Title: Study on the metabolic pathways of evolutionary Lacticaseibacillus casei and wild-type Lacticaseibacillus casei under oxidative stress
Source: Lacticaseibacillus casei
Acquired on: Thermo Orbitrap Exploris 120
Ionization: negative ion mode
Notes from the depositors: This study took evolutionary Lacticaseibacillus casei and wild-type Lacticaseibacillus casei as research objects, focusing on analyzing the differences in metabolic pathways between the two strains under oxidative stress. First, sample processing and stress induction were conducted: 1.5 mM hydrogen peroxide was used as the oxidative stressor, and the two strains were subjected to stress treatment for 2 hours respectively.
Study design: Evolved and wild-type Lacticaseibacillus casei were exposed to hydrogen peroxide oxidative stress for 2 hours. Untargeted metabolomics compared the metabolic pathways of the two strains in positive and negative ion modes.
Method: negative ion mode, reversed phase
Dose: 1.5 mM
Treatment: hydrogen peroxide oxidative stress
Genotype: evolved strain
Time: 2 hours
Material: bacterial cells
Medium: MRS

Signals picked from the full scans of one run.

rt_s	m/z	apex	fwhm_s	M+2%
38	294.0691	7.9e5	2	-
38	357.1040	7.1e5	5	-
38	169.9932	6.6e5	2	-
38	333.0593	3.0e6	3	-
38	142.9752	2.4e6	5	-
38	297.0398	2.4e6	4	-
38	152.9959	1.8e6	3	-
38	701.1909	1.6e6	3	-
38	541.1368	1.3e6	2	-
38	331.0884	1.1e6	3	-
38	440.1073	1.0e6	3	-
38	159.0300	9.3e5	6	-
38	361.0989	2.9e6	2	-
38	391.1092	2.0e6	2	-
38	797.0928	1.7e6	2	-
38	307.0438	1.7e6	2	-
38	463.0974	1.7e6	3	-
38	301.0139	1.6e6	1	-
38	85.0295	1.5e6	4	-
38	486.1247	1.3e6	2	-
38	114.0278	1.0e6	2	-
38	137.9868	9.7e5	3	-
38	703.9335	8.0e5	3	-
38	721.0970	7.3e5	2	-
38	752.1188	7.1e5	3	-
39	285.0189	3.1e6	2	-
39	304.0439	2.5e6	2	-
39	526.8331	2.2e6	4	-
39	294.9279	2.1e6	4	-
39	375.1153	2.1e6	3	-
39	345.1040	1.8e6	4	-
39	328.0345	1.8e6	3	-
39	184.9857	1.6e6	4	-
39	925.2437	1.6e6	3	-
39	268.9833	1.5e6	3	-
39	387.0716	1.4e6	3	-
39	242.0439	1.4e6	3	-
39	443.8117	1.3e6	2	-
39	499.9883	1.3e6	2	-
39	358.0656	1.2e6	3	-
39	365.1203	1.2e6	2	-
39	290.0283	1.1e6	3	-
39	197.0223	1.0e6	2	-
39	239.0774	1.0e6	4	-
39	722.1486	1.0e6	1	-
39	162.0490	9.8e5	4	-
39	504.0527	9.7e5	3	-
39	429.1034	8.6e5	3	-
39	266.9679	8.0e5	1	-
39	246.0468	6.3e5	3	-
39	539.1386	3.0e6	3	-
39	484.0974	2.8e6	1	-
39	360.0969	2.0e6	2	-
39	291.0123	1.8e6	4	-
39	673.1598	1.4e6	3	-
39	346.0447	1.4e6	4	-
39	327.0938	1.4e6	3	-
39	770.9723	1.3e6	2	-
39	213.0074	1.1e6	3	-
39	296.8949	9.9e5	2	-
39	250.9729	9.0e5	2	-
39	437.0702	9.0e5	3	-
39	819.0750	8.8e5	2	-
39	175.0249	7.7e5	3	-
39	140.9864	6.4e5	3	-
39	204.0513	6.4e5	3	-
39	397.0795	3.4e6	2	-
39	226.0028	3.1e6	3	-
39	488.8775	3.0e6	3	-
39	138.9707	3.0e6	3	-
39	233.0069	2.9e6	2	-
39	300.0396	2.8e6	4	-
39	341.1087	2.4e6	4	-
39	290.0995	2.3e6	3	-
39	781.2021	2.1e6	2	-
39	388.0760	2.0e6	2	-
39	185.0223	2.0e6	3	-
39	154.9752	1.9e6	3	-
39	575.0184	1.8e6	2	-
39	733.0165	1.8e6	2	-
39	672.9953	1.8e6	3	-
39	261.0730	1.6e6	4	-
39	432.1027	1.5e6	2	-
39	396.0833	1.5e6	2	-
39	437.0242	1.5e6	1	-
39	604.0225	1.3e6	1	-
39	754.1869	1.2e6	2	-
39	388.1471	1.1e6	2	-
39	326.9890	1.1e6	4	-
39	80.9748	9.7e5	3	-
39	259.0134	9.7e5	3	-
39	488.1622	9.1e5	3	-
39	414.8864	6.1e5	3	-
40	367.0690	3.4e6	2	-
40	309.0635	3.1e6	2	-
40	754.9988	2.8e6	2	-
40	217.0830	2.4e6	2	-
40	122.9758	1.7e6	2	-
40	405.0916	1.6e6	2	-
40	450.8390	1.5e6	3	-
